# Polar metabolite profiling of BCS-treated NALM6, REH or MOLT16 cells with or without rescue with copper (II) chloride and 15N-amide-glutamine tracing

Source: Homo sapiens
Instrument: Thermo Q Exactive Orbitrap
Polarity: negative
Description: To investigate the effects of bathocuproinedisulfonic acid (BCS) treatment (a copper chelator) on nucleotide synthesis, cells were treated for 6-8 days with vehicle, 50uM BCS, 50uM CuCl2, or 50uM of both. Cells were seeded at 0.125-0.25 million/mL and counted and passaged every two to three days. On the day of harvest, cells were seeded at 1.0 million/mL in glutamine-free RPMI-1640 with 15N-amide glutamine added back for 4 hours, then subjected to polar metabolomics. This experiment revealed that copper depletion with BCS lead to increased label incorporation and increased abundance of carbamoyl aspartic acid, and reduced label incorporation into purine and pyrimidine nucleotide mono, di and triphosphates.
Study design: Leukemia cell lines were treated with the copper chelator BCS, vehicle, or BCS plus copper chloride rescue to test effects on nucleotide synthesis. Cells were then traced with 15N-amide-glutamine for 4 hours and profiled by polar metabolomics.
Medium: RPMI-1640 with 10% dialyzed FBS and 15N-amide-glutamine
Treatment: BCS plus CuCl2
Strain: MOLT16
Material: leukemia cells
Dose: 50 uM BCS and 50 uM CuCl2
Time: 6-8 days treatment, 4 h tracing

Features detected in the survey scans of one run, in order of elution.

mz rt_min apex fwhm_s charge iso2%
164.019 12.72 1.8e5 15 - -
291.037 12.72 1.8e5 20 - -
259.046 12.72 1.7e5 17 - -
126.988 12.72 1.7e5 17 - -
171.140 12.72 1.5e5 82 - -
108.005 12.75 1.7e6 11 1 7
418.963 12.75 1.0e6 12 - -
138.988 12.75 8.3e5 18 - -
319.031 12.75 8.2e5 15 - -
168.985 12.75 8.2e5 18 - -
98.490 12.75 5.0e5 21 - -
139.995 12.75 3.8e5 17 - -
214.986 12.75 3.2e5 18 - -
123.988 12.75 2.0e5 18 - -
335.027 12.75 1.9e5 20 - -
309.965 12.75 1.6e5 15 - -
197.979 12.77 2.1e6 17 - -
197.997 12.77 2.0e6 17 - -
198.061 12.77 1.1e6 11 - -
198.000 12.77 6.1e5 12 - -
107.993 12.77 6.0e5 18 - -
154.005 12.77 5.1e5 17 - -
108.001 12.77 4.8e5 15 - -
198.016 12.77 3.0e5 8 - -
201.983 12.77 1.9e5 301 - -
349.042 12.79 3.1e5 12 - -
197.980 12.80 1.8e6 11 - -
219.969 12.80 1.1e6 20 - -
125.996 12.80 5.3e5 17 - -
339.058 12.80 2.9e5 15 1 -
236.998 12.80 2.7e5 26 - -
458.904 12.80 2.5e5 29 - -
215.978 12.80 2.5e5 14 - -
251.042 12.80 2.2e5 13 - -
372.058 12.80 2.0e5 13 - -
419.967 12.80 1.8e5 11 - -
112.990 12.80 1.8e5 18 - -
288.037 12.80 1.7e5 8 - -
213.080 12.80 1.5e5 468 - -
461.058 12.82 1.1e6 14 1 5
